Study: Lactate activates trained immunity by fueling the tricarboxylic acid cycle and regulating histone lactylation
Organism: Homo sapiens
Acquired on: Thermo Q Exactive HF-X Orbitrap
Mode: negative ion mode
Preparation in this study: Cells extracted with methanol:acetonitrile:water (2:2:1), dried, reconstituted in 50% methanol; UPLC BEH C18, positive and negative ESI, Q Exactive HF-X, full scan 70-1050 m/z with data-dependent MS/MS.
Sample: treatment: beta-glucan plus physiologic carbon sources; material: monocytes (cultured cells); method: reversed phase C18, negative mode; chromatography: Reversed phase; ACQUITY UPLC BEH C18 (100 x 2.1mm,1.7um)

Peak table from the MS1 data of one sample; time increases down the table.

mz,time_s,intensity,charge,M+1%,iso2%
393.2849,604,1.1e5,-,-,-
375.2305,604,4.9e4,-,-,-
180.9852,604,4.8e4,-,-,-
125.0010,604,4.3e4,-,-,-
187.9418,604,4.1e4,-,-,-
581.4556,604,3.9e4,-,-,-
466.1662,604,3.9e4,-,-,-
639.5032,604,3.1e4,-,-,-
263.1651,604,2.4e4,-,-,-
105.0193,604,2.2e4,-,-,-
291.2328,605,7.8e4,-,-,-
353.2695,605,4.8e4,-,-,-
634.3348,605,3.8e4,-,-,-
506.3246,605,3.3e4,-,-,-
99.9258,605,2.4e4,-,-,-
97.5687,605,2.3e4,-,-,-
528.3087,606,7.0e4,-,-,-
667.3083,606,2.5e4,-,-,-
344.2806,606,7.4e4,-,-,-
149.8322,606,4.2e4,-,-,-
537.3185,606,3.5e4,-,-,-
459.2935,606,3.3e4,-,-,-
94.5708,606,2.4e4,-,-,-
367.2853,607,1.7e4,-,-,-
616.3632,607,7.2e4,1,29,-
134.8948,607,1.5e4,-,-,-
657.5500,607,1.5e4,-,-,-
254.2205,607,1.5e4,-,-,-
524.2985,608,1.8e5,1,29,-
433.2723,608,2.9e4,-,-,-
330.2379,608,2.1e4,-,-,-
227.2016,608,1.3e4,-,-,-
472.2401,608,9.7e3,-,-,-
608.3565,608,2.2e5,1,37,6
82.3142,608,1.4e5,-,-,-
82.5644,608,8.5e4,-,-,-
675.5415,608,7.3e4,1,49,13
429.1735,608,2.9e4,-,-,-
82.5652,608,2.6e4,-,-,-
365.2246,608,1.7e4,-,-,-
127.8280,608,1.5e4,-,-,-
167.0562,608,1.3e4,-,-,-
150.0021,608,1.2e4,-,-,-
375.2938,608,1.0e4,-,-,-
327.6129,608,9.7e3,-,-,-
341.2480,609,3.7e4,-,-,-
416.2836,609,2.6e4,-,-,-
330.9039,609,2.1e4,-,-,-
594.3417,609,2.0e4,-,-,-
534.3190,609,1.7e4,-,-,-
516.1808,609,1.1e4,-,-,-
431.1925,610,1.1e4,-,-,-
689.5210,610,1.1e4,-,-,-
74.0247,610,1.5e4,-,-,-
625.3379,610,9.9e3,-,-,-
524.3349,611,1.5e5,1,27,4
143.0714,611,1.3e4,-,-,-
360.2661,611,1.1e4,-,-,-
375.2751,611,1.8e5,1,23,-
329.2307,611,4.3e4,-,-,-
329.2148,611,3.7e4,-,-,-
504.3091,611,3.0e4,-,-,-
508.3036,611,2.3e4,-,-,-
423.2880,611,1.4e4,-,-,-
285.2425,611,1.1e4,-,-,-
820.6006,611,1.0e4,-,-,-
317.2487,612,8.6e4,1,25,-
466.2934,612,5.7e4,1,20,-
659.5060,612,4.2e4,-,-,-
329.2852,612,3.5e4,-,-,-
135.0313,612,1.7e4,-,-,-
329.1399,612,1.7e4,-,-,-
88.0108,612,1.6e4,-,-,-
187.1340,612,1.1e4,-,-,-
329.2578,612,1.1e5,-,-,-
397.2357,612,9.7e4,1,20,-
285.2586,612,7.1e4,1,20,-
370.2960,612,6.6e4,1,24,-
537.3189,612,5.0e4,1,32,-
590.3459,612,3.7e4,1,29,-
164.0719,612,2.4e4,-,-,-
328.8423,612,2.4e4,-,-,-
365.2252,612,1.5e4,-,-,-
159.1028,612,1.1e4,-,-,-
447.2877,613,2.5e5,1,25,-
554.3468,613,5.0e4,1,24,-
342.2476,613,2.2e4,-,-,-
522.3189,613,1.4e4,-,-,-
131.0715,613,1.4e4,-,-,-
635.5060,613,1.4e4,-,-,-
76.3135,614,1.5e5,-,-,-
76.3142,614,4.8e4,-,-,-
651.5400,614,3.4e4,1,54,-
76.5643,614,3.2e4,-,-,-
351.2537,614,3.1e4,-,-,-
209.0667,614,1.6e4,-,-,-
304.8858,614,1.4e4,-,-,-
138.0197,614,1.4e4,-,-,-
167.0351,614,1.3e4,-,-,-
181.0508,614,1.0e4,-,-,-
